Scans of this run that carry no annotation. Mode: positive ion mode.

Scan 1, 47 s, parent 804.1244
<pre>
181.085: 10%
181.804: 5%
182.952: 5%
183.064: 7%
183.098: 100%
183.934: 5%
186.048: 6%
350.786: 5%
361.920: 10%
413.140: 7%
439.882: 5%
453.921: 7%
467.186: 6%
497.027: 9%
534.018: 8%
536.794: 5%
543.001: 8%
546.188: 8%
569.472: 7%
607.980: 12%
627.923: 10%
644.021: 23%
644.062: 8%
644.740: 8%
658.107: 5%
723.983: 5%
735.429: 7%
802.050: 6%
</pre>

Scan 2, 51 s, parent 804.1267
<pre>
181.080: 11%
183.100: 100%
184.104: 2%
185.120: 5%
226.085: 4%
270.961: 3%
336.937: 3%
340.998: 4%
410.732: 4%
436.525: 2%
445.076: 3%
458.992: 3%
465.515: 3%
480.110: 4%
483.024: 3%
529.923: 3%
536.788: 4%
554.095: 3%
556.970: 4%
572.913: 3%
580.856: 3%
591.987: 3%
619.902: 3%
622.069: 4%
636.016: 3%
640.800: 3%
644.008: 13%
726.027: 3%
</pre>

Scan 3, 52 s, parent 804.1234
<pre>
157.076: 4%
181.083: 23%
183.098: 100%
184.103: 10%
208.063: 3%
274.974: 3%
356.161: 4%
406.873: 7%
429.956: 5%
432.457: 4%
480.991: 5%
492.899: 5%
494.795: 4%
495.999: 3%
534.935: 6%
546.933: 5%
548.891: 5%
582.448: 4%
587.837: 4%
600.110: 4%
603.560: 4%
615.087: 4%
620.051: 5%
626.318: 3%
633.910: 4%
644.013: 13%
644.987: 4%
694.913: 4%
</pre>

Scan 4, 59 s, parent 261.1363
<pre>
136.921: 9%
143.103: 9%
203.037: 7%
206.067: 8%
213.924: 13%
214.817: 5%
229.018: 8%
255.898: 6%
261.133: 100%
</pre>

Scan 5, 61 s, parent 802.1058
<pre>
179.068: 10%
181.082: 100%
182.087: 17%
183.099: 15%
183.124: 10%
245.033: 7%
256.961: 7%
280.916: 9%
308.984: 5%
384.103: 7%
405.077: 6%
430.896: 6%
449.988: 7%
468.042: 9%
503.055: 5%
519.187: 6%
580.983: 6%
610.598: 8%
613.941: 5%
622.084: 7%
637.995: 9%
643.995: 5%
</pre>

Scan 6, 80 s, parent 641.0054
<pre>
166.928: 46%
253.073: 51%
254.795: 63%
259.078: 57%
272.898: 46%
279.083: 69%
292.083: 97%
320.903: 69%
327.852: 54%
349.919: 80%
371.890: 100%
389.020: 46%
392.080: 71%
417.852: 54%
436.878: 57%
462.953: 69%
468.063: 71%
478.971: 51%
524.268: 69%
538.017: 66%
553.148: 60%
</pre>

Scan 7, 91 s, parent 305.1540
<pre>
137.055: 16%
142.058: 13%
221.963: 7%
223.094: 10%
226.959: 6%
228.235: 6%
283.043: 8%
305.159: 100%
</pre>

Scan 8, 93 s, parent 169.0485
<pre>
109.027: 6%
112.991: 5%
124.017: 12%
126.032: 6%
126.960: 7%
141.057: 32%
142.058: 7%
147.055: 6%
151.081: 6%
167.054: 5%
169.049: 100%
</pre>

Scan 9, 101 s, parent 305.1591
<pre>
116.932: 3%
137.058: 14%
138.057: 3%
181.971: 3%
191.020: 4%
191.057: 3%
204.039: 2%
215.044: 5%
216.929: 3%
216.953: 3%
217.081: 7%
232.040: 3%
235.116: 5%
241.083: 4%
242.089: 4%
253.085: 3%
268.999: 4%
278.050: 4%
285.114: 3%
305.157: 100%
</pre>

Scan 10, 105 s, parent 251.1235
<pre>
82.066: 11%
98.975: 8%
113.000: 12%
133.088: 8%
135.077: 6%
161.053: 6%
187.042: 6%
194.945: 6%
209.096: 9%
210.966: 8%
215.038: 12%
227.969: 6%
229.000: 6%
245.107: 10%
251.126: 100%
</pre>

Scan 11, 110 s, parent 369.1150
<pre>
116.981: 10%
185.963: 7%
230.008: 5%
236.004: 7%
245.072: 5%
253.066: 7%
257.066: 7%
261.046: 6%
263.138: 5%
287.955: 7%
307.987: 8%
322.110: 11%
325.026: 10%
343.045: 6%
348.705: 9%
350.173: 9%
369.118: 100%
</pre>

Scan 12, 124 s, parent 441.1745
<pre>
125.099: 12%
159.117: 8%
171.045: 8%
182.082: 8%
196.936: 9%
197.084: 9%
212.077: 5%
215.025: 8%
240.940: 7%
262.106: 6%
267.163: 7%
344.061: 8%
362.007: 9%
362.076: 9%
364.932: 6%
381.055: 8%
392.078: 8%
409.087: 10%
410.079: 9%
439.147: 6%
439.237: 6%
441.171: 100%
</pre>

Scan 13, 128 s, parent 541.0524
<pre>
116.026: 3%
150.096: 4%
156.010: 31%
157.008: 7%
158.012: 4%
250.843: 4%
253.990: 5%
269.099: 6%
269.120: 6%
270.135: 4%
270.903: 3%
271.032: 100%
271.093: 4%
272.038: 23%
273.021: 9%
282.137: 5%
285.151: 4%
293.014: 4%
299.143: 3%
326.975: 3%
346.975: 6%
348.087: 4%
353.973: 3%
363.005: 7%
385.128: 5%
430.017: 5%
432.117: 4%
519.773: 5%
</pre>

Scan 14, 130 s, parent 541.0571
<pre>
121.101: 4%
153.058: 3%
156.012: 45%
157.012: 16%
163.045: 4%
240.078: 5%
267.018: 4%
271.031: 100%
271.101: 4%
272.003: 4%
272.035: 9%
272.987: 3%
273.017: 9%
273.041: 10%
281.132: 4%
283.148: 9%
290.012: 7%
308.919: 4%
313.089: 3%
323.115: 4%
408.985: 3%
409.192: 4%
434.043: 3%
440.047: 4%
448.081: 4%
486.076: 4%
493.075: 4%
521.089: 4%
</pre>

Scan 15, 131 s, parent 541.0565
<pre>
125.096: 3%
156.010: 36%
157.016: 9%
184.968: 2%
195.026: 3%
253.994: 2%
267.086: 2%
267.122: 4%
269.126: 3%
269.201: 2%
271.033: 100%
272.034: 15%
273.030: 12%
284.138: 2%
285.039: 3%
290.027: 2%
296.007: 3%
324.194: 3%
327.000: 5%
341.129: 2%
395.073: 5%
406.189: 3%
407.179: 4%
456.101: 3%
459.292: 3%
462.129: 2%
468.058: 4%
513.213: 3%
</pre>

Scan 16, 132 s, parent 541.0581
<pre>
109.048: 6%
116.026: 9%
156.012: 45%
197.075: 3%
206.028: 5%
224.005: 4%
265.139: 4%
271.031: 100%
271.086: 7%
272.035: 5%
273.030: 6%
274.092: 4%
283.145: 9%
289.944: 6%
290.035: 5%
346.008: 5%
363.004: 3%
379.050: 4%
385.001: 4%
406.173: 14%
406.678: 6%
409.036: 5%
409.165: 3%
414.037: 4%
484.005: 4%
494.605: 3%
498.497: 4%
538.116: 3%
</pre>

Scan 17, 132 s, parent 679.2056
<pre>
165.053: 6%
226.026: 6%
282.141: 8%
308.983: 8%
350.996: 6%
360.980: 6%
402.976: 8%
405.183: 8%
406.179: 9%
409.185: 100%
410.147: 9%
410.190: 33%
411.192: 16%
411.237: 7%
412.214: 9%
443.493: 8%
450.223: 6%
452.208: 6%
459.954: 8%
471.898: 7%
526.273: 6%
542.136: 6%
542.181: 6%
548.015: 10%
572.115: 8%
599.217: 6%
603.555: 6%
617.164: 7%
</pre>

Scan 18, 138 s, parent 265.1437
<pre>
83.047: 8%
95.046: 7%
97.055: 7%
111.043: 10%
133.063: 13%
151.037: 8%
151.071: 6%
153.010: 6%
155.110: 5%
159.022: 7%
159.132: 8%
162.989: 5%
163.080: 8%
171.074: 5%
175.076: 8%
189.092: 11%
200.048: 10%
207.059: 6%
211.102: 7%
218.090: 6%
219.022: 6%
230.066: 9%
247.083: 8%
247.134: 8%
248.135: 9%
254.061: 12%
256.055: 8%
265.145: 100%
</pre>

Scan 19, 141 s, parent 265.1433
<pre>
87.048: 5%
129.021: 5%
133.100: 6%
133.111: 6%
145.102: 5%
146.106: 5%
158.070: 7%
159.079: 5%
159.111: 9%
173.121: 5%
174.023: 6%
174.135: 4%
187.108: 7%
187.129: 5%
188.106: 4%
189.090: 5%
189.110: 5%
193.084: 7%
211.104: 4%
215.076: 4%
228.091: 5%
229.124: 5%
234.135: 4%
239.045: 5%
246.084: 5%
247.128: 6%
261.090: 9%
265.141: 100%
</pre>

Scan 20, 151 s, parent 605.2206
<pre>
141.068: 7%
204.082: 7%
212.076: 6%
237.026: 8%
259.091: 9%
278.919: 7%
281.938: 7%
291.111: 8%
294.014: 8%
296.100: 6%
301.107: 7%
343.220: 8%
349.864: 6%
351.176: 7%
380.069: 10%
409.186: 8%
478.016: 14%
479.958: 9%
491.008: 7%
495.177: 11%
503.607: 7%
535.810: 7%
536.027: 7%
542.534: 7%
590.143: 6%
602.224: 15%
603.195: 15%
605.226: 100%
</pre>

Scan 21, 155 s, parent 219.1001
<pre>
98.100: 4%
157.056: 9%
160.077: 5%
165.002: 7%
165.083: 8%
167.989: 7%
172.055: 6%
183.117: 5%
186.067: 9%
187.082: 6%
189.040: 5%
189.091: 18%
194.012: 5%
196.050: 8%
197.074: 5%
201.096: 7%
205.024: 5%
205.056: 5%
210.011: 6%
216.890: 4%
217.093: 4%
219.103: 100%
</pre>

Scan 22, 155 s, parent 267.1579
<pre>
84.960: 4%
128.069: 4%
168.112: 5%
171.004: 7%
171.121: 4%
181.037: 3%
187.080: 4%
209.084: 6%
211.111: 4%
219.896: 6%
240.152: 4%
249.109: 10%
265.107: 4%
267.157: 100%
</pre>

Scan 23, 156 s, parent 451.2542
<pre>
162.066: 5%
174.957: 5%
181.051: 13%
201.859: 6%
217.048: 7%
227.085: 6%
252.824: 7%
268.158: 5%
280.953: 5%
301.166: 6%
303.113: 5%
313.099: 5%
351.133: 7%
359.136: 5%
363.039: 8%
377.125: 6%
383.193: 5%
387.015: 7%
413.197: 6%
441.733: 6%
451.252: 100%
</pre>

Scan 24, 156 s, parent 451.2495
<pre>
123.042: 8%
158.077: 6%
169.989: 6%
176.987: 5%
181.086: 7%
192.043: 6%
195.078: 5%
208.153: 11%
223.128: 7%
234.993: 5%
250.919: 9%
269.109: 5%
270.106: 7%
303.003: 5%
319.116: 5%
325.007: 7%
395.237: 5%
413.202: 5%
426.996: 6%
448.979: 5%
451.244: 100%
</pre>

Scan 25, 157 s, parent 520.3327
<pre>
89.065: 40%
90.062: 20%
167.058: 19%
174.012: 20%
177.110: 28%
181.054: 22%
186.068: 17%
201.091: 17%
217.005: 22%
219.107: 32%
221.141: 27%
250.902: 17%
265.142: 18%
277.142: 20%
280.992: 21%
284.176: 19%
298.729: 19%
342.111: 17%
367.151: 20%
380.987: 22%
384.027: 18%
426.048: 24%
448.084: 24%
466.211: 18%
503.298: 100%
504.281: 27%
504.312: 44%
520.340: 63%
</pre>

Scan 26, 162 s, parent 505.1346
<pre>
139.876: 4%
150.094: 6%
163.058: 5%
181.053: 6%
182.041: 6%
203.038: 5%
241.989: 6%
245.066: 4%
255.001: 6%
260.008: 6%
267.158: 9%
277.861: 5%
279.165: 5%
283.052: 6%
320.157: 6%
326.995: 6%
333.050: 6%
334.173: 10%
353.162: 5%
359.100: 6%
365.079: 5%
368.980: 5%
374.086: 7%
380.971: 6%
407.677: 6%
428.887: 6%
469.100: 6%
505.129: 100%
</pre>

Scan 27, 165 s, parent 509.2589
<pre>
133.093: 5%
161.131: 6%
195.176: 6%
199.025: 8%
204.084: 6%
213.188: 6%
264.828: 6%
266.095: 6%
266.145: 8%
267.158: 100%
281.110: 7%
313.140: 8%
323.119: 7%
325.973: 7%
330.061: 6%
330.169: 6%
335.027: 7%
347.161: 5%
364.109: 7%
382.116: 6%
415.262: 7%
418.662: 7%
449.516: 9%
451.276: 6%
460.538: 5%
506.115: 6%
507.232: 6%
509.255: 37%
</pre>

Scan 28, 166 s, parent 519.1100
<pre>
96.046: 7%
161.016: 6%
177.044: 4%
181.052: 12%
183.051: 5%
203.997: 6%
285.131: 5%
304.177: 9%
308.090: 4%
317.054: 7%
319.006: 4%
319.988: 6%
323.078: 6%
330.389: 6%
330.902: 5%
346.961: 5%
358.871: 7%
370.080: 5%
371.703: 5%
391.014: 6%
423.065: 5%
424.196: 6%
431.926: 6%
437.108: 7%
458.080: 8%
501.095: 7%
502.182: 8%
519.116: 100%
</pre>

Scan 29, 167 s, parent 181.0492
<pre>
94.042: 6%
101.059: 7%
107.069: 6%
113.015: 12%
119.084: 5%
123.042: 5%
142.025: 8%
163.074: 7%
163.108: 6%
181.051: 100%
</pre>

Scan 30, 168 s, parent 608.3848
<pre>
89.059: 17%
126.093: 11%
133.087: 18%
134.091: 13%
177.108: 20%
181.049: 11%
223.027: 23%
223.109: 11%
227.129: 11%
231.087: 12%
233.071: 13%
267.155: 16%
279.054: 11%
284.996: 14%
293.134: 12%
295.002: 12%
297.026: 12%
339.018: 13%
367.197: 11%
386.075: 12%
401.028: 12%
408.687: 17%
426.990: 13%
483.097: 11%
544.650: 11%
547.206: 13%
591.363: 47%
608.390: 100%
</pre>

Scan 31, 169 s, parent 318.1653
<pre>
93.072: 8%
105.032: 5%
112.994: 7%
119.024: 8%
143.109: 9%
151.036: 8%
151.079: 5%
169.102: 5%
171.036: 6%
181.044: 6%
207.011: 9%
208.957: 6%
210.088: 6%
237.054: 6%
247.087: 5%
249.050: 10%
249.143: 5%
257.101: 7%
267.075: 7%
278.953: 7%
283.022: 7%
283.056: 10%
293.074: 8%
295.117: 6%
303.080: 6%
308.115: 5%
316.144: 11%
318.168: 100%
</pre>

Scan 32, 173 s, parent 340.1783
<pre>
84.088: 5%
111.044: 7%
129.091: 7%
141.050: 5%
141.091: 7%
145.016: 6%
157.019: 10%
163.066: 7%
164.037: 15%
175.035: 9%
179.004: 6%
181.044: 8%
187.043: 9%
197.076: 5%
221.046: 6%
236.123: 5%
237.865: 7%
247.103: 7%
248.072: 8%
266.079: 12%
268.093: 6%
280.044: 7%
280.111: 8%
281.083: 5%
321.128: 5%
332.089: 7%
338.172: 8%
340.176: 100%
</pre>

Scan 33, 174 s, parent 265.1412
<pre>
77.004: 6%
85.029: 8%
117.072: 6%
138.065: 4%
145.064: 5%
152.985: 5%
153.965: 6%
160.049: 6%
163.110: 6%
169.046: 10%
173.061: 13%
190.069: 5%
190.096: 6%
191.050: 5%
200.090: 8%
201.010: 5%
202.062: 6%
205.081: 5%
209.004: 5%
209.105: 8%
211.097: 5%
217.093: 8%
221.034: 5%
227.047: 5%
231.138: 5%
247.174: 5%
249.145: 5%
265.142: 100%
</pre>

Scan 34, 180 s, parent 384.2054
<pre>
102.067: 5%
111.078: 3%
179.106: 3%
191.069: 4%
202.907: 3%
205.131: 5%
241.941: 3%
250.951: 4%
258.110: 3%
280.832: 3%
286.170: 3%
296.198: 4%
304.927: 4%
311.171: 5%
311.199: 4%
326.050: 5%
344.323: 4%
345.090: 3%
345.226: 3%
347.177: 4%
351.024: 3%
366.121: 5%
367.174: 3%
368.215: 3%
381.698: 10%
382.179: 3%
382.201: 3%
384.206: 100%
</pre>

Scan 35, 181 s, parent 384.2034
<pre>
89.063: 6%
127.070: 3%
187.071: 3%
204.012: 3%
205.137: 11%
205.174: 3%
210.114: 4%
217.102: 3%
227.918: 3%
232.126: 3%
249.176: 3%
269.122: 3%
276.097: 3%
278.008: 4%
294.083: 3%
313.217: 3%
325.161: 3%
338.114: 4%
339.085: 3%
347.002: 4%
351.700: 6%
358.094: 4%
358.430: 3%
361.117: 3%
373.157: 3%
374.114: 4%
382.194: 6%
384.203: 100%
</pre>

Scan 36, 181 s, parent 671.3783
<pre>
150.087: 6%
163.075: 7%
165.053: 7%
167.103: 7%
212.035: 5%
269.100: 8%
280.077: 6%
281.079: 6%
301.885: 7%
308.044: 6%
343.154: 9%
346.970: 6%
352.990: 12%
365.190: 5%
380.057: 6%
421.090: 7%
485.057: 8%
499.049: 7%
510.995: 10%
543.136: 6%
549.144: 5%
579.715: 5%
605.265: 7%
606.664: 6%
622.023: 5%
622.077: 9%
626.142: 6%
671.381: 100%
</pre>

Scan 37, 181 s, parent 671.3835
<pre>
123.083: 6%
159.034: 7%
181.049: 7%
197.056: 5%
242.066: 8%
291.081: 4%
322.796: 4%
325.186: 7%
339.983: 5%
352.332: 6%
358.121: 4%
360.753: 5%
372.115: 8%
376.944: 6%
386.125: 4%
422.050: 7%
437.170: 6%
491.023: 5%
495.054: 4%
497.497: 9%
511.066: 4%
515.553: 5%
534.116: 4%
607.052: 7%
631.599: 6%
643.225: 7%
669.366: 5%
671.388: 100%
</pre>

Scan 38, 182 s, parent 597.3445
<pre>
151.038: 3%
176.988: 3%
184.071: 5%
235.168: 6%
248.087: 5%
248.975: 4%
261.051: 3%
263.067: 4%
333.176: 4%
367.226: 5%
381.032: 4%
402.121: 3%
403.072: 4%
428.207: 4%
464.465: 5%
464.709: 5%
467.149: 4%
483.090: 4%
496.436: 4%
506.650: 4%
507.663: 5%
509.990: 4%
514.122: 3%
533.174: 4%
540.029: 4%
556.497: 5%
595.275: 11%
597.344: 100%
</pre>

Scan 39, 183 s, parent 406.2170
<pre>
123.081: 5%
144.077: 5%
151.105: 3%
161.135: 2%
166.088: 2%
167.024: 3%
167.060: 2%
203.112: 3%
204.998: 2%
249.169: 2%
253.093: 2%
261.054: 2%
310.040: 3%
319.093: 2%
325.716: 4%
328.126: 3%
333.987: 2%
341.080: 2%
363.017: 2%
370.835: 2%
384.467: 2%
389.208: 2%
390.224: 3%
395.229: 2%
396.238: 2%
403.709: 8%
404.200: 4%
406.218: 100%
</pre>

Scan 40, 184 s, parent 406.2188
<pre>
131.085: 6%
140.991: 8%
144.067: 10%
166.087: 15%
181.050: 7%
232.129: 15%
243.119: 5%
245.048: 6%
248.046: 5%
268.039: 8%
275.045: 8%
339.221: 6%
345.185: 6%
349.246: 6%
350.952: 9%
367.044: 7%
387.147: 8%
395.722: 7%
403.718: 13%
406.214: 100%
</pre>

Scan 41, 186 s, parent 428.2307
<pre>
99.044: 4%
122.975: 5%
124.081: 4%
144.078: 10%
147.106: 6%
163.025: 5%
166.074: 4%
198.187: 6%
210.116: 5%
216.012: 5%
232.060: 4%
247.083: 4%
256.970: 4%
271.036: 4%
293.220: 4%
294.114: 4%
315.202: 4%
324.104: 4%
340.944: 4%
364.899: 5%
365.053: 4%
365.100: 4%
365.197: 5%
408.184: 4%
421.694: 5%
423.057: 4%
425.710: 4%
428.232: 100%
</pre>

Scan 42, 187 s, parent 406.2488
<pre>
80.055: 9%
89.059: 27%
90.063: 7%
124.078: 25%
133.085: 100%
146.092: 11%
155.098: 21%
164.106: 10%
177.114: 30%
189.007: 9%
199.127: 13%
221.131: 7%
239.149: 9%
243.154: 11%
252.090: 8%
263.018: 10%
265.169: 8%
273.101: 9%
283.178: 8%
293.069: 9%
300.089: 11%
305.119: 10%
311.099: 13%
312.141: 9%
317.137: 8%
327.164: 8%
329.071: 9%
335.127: 12%
</pre>

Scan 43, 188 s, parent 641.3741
<pre>
160.047: 5%
165.090: 4%
168.935: 6%
205.091: 5%
207.136: 6%
235.010: 6%
250.140: 5%
266.099: 6%
274.930: 5%
282.983: 5%
289.900: 5%
333.162: 4%
350.154: 4%
363.812: 6%
367.085: 5%
422.081: 7%
422.145: 5%
477.990: 5%
489.150: 5%
506.161: 5%
509.524: 4%
540.704: 4%
557.017: 8%
561.999: 4%
613.130: 7%
625.962: 6%
639.362: 7%
641.373: 100%
</pre>

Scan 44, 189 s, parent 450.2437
<pre>
87.046: 5%
99.981: 5%
114.105: 5%
158.979: 6%
178.081: 5%
193.078: 5%
196.049: 10%
211.099: 8%
220.078: 4%
224.979: 5%
229.073: 5%
231.924: 5%
232.131: 5%
233.073: 4%
233.130: 6%
268.246: 5%
268.996: 6%
269.069: 5%
293.012: 6%
327.040: 5%
406.986: 10%
409.040: 5%
411.174: 4%
425.687: 8%
439.283: 8%
447.238: 7%
447.720: 7%
450.244: 100%
</pre>

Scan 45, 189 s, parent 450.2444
<pre>
99.992: 5%
183.097: 6%
188.102: 6%
199.983: 8%
226.984: 7%
236.070: 7%
237.041: 9%
251.128: 5%
252.909: 6%
253.031: 9%
254.954: 6%
263.102: 6%
283.152: 7%
296.909: 5%
299.035: 6%
307.167: 6%
332.938: 8%
341.118: 7%
367.089: 5%
393.242: 6%
395.719: 7%
416.934: 7%
437.985: 6%
447.155: 7%
447.226: 10%
447.723: 12%
448.229: 11%
450.243: 100%
</pre>

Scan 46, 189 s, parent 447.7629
<pre>
89.062: 47%
127.024: 38%
133.077: 37%
139.044: 38%
163.015: 37%
188.104: 52%
189.073: 35%
196.091: 52%
198.941: 42%
254.053: 38%
255.097: 40%
265.092: 37%
283.053: 38%
294.948: 47%
299.116: 33%
303.108: 38%
336.072: 50%
343.049: 43%
354.674: 45%
369.150: 45%
389.128: 52%
389.270: 55%
403.488: 40%
422.186: 37%
439.251: 100%
439.796: 70%
445.214: 35%
446.234: 73%
</pre>

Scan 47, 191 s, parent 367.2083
<pre>
135.072: 7%
137.092: 5%
167.069: 7%
183.043: 9%
197.984: 11%
202.035: 7%
206.107: 5%
207.101: 7%
207.133: 5%
218.041: 6%
221.076: 10%
231.043: 5%
241.002: 6%
249.123: 11%
250.155: 5%
251.126: 16%
255.059: 5%
255.101: 5%
265.139: 6%
289.096: 5%
291.161: 6%
309.168: 11%
318.156: 4%
319.095: 7%
348.227: 5%
352.204: 5%
365.194: 21%
367.212: 100%
</pre>

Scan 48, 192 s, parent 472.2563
<pre>
107.069: 6%
119.086: 4%
133.086: 7%
144.086: 6%
166.093: 4%
188.104: 6%
189.055: 4%
210.105: 5%
213.160: 4%
232.126: 5%
240.014: 6%
269.238: 6%
274.100: 4%
276.159: 5%
282.124: 5%
290.122: 4%
316.085: 6%
320.005: 7%
343.020: 5%
358.102: 5%
387.191: 5%
390.094: 4%
407.028: 4%
469.211: 5%
469.253: 10%
469.744: 13%
470.356: 4%
472.256: 100%
</pre>

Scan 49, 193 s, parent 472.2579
<pre>
129.970: 3%
133.087: 3%
147.000: 3%
166.090: 3%
177.109: 3%
187.100: 3%
188.104: 3%
211.085: 3%
221.034: 3%
263.057: 3%
278.090: 3%
321.927: 3%
328.321: 3%
350.064: 3%
381.011: 3%
395.258: 3%
401.024: 4%
416.047: 3%
425.997: 3%
437.111: 3%
449.457: 4%
461.270: 4%
469.249: 17%
469.748: 13%
469.785: 6%
470.244: 4%
470.343: 3%
472.258: 100%
</pre>

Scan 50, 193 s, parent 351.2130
<pre>
89.053: 5%
133.081: 6%
149.062: 6%
181.048: 4%
193.198: 6%
236.111: 8%
236.955: 4%
239.024: 4%
247.080: 6%
248.919: 5%
266.918: 5%
283.078: 8%
290.896: 5%
291.162: 6%
306.074: 5%
315.185: 5%
319.127: 6%
334.209: 6%
348.847: 8%
349.166: 4%
349.196: 24%
351.212: 100%
</pre>

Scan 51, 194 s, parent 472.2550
<pre>
89.057: 10%
99.987: 7%
167.068: 7%
168.102: 10%
176.008: 9%
197.115: 8%
210.113: 18%
231.060: 10%
240.120: 8%
251.141: 8%
259.044: 9%
261.925: 9%
267.157: 7%
279.002: 8%
318.111: 9%
329.067: 10%
332.805: 9%
394.722: 7%
395.077: 7%
412.266: 10%
416.949: 7%
428.999: 8%
442.218: 8%
464.968: 8%
469.238: 14%
469.774: 30%
470.266: 14%
472.258: 100%
</pre>
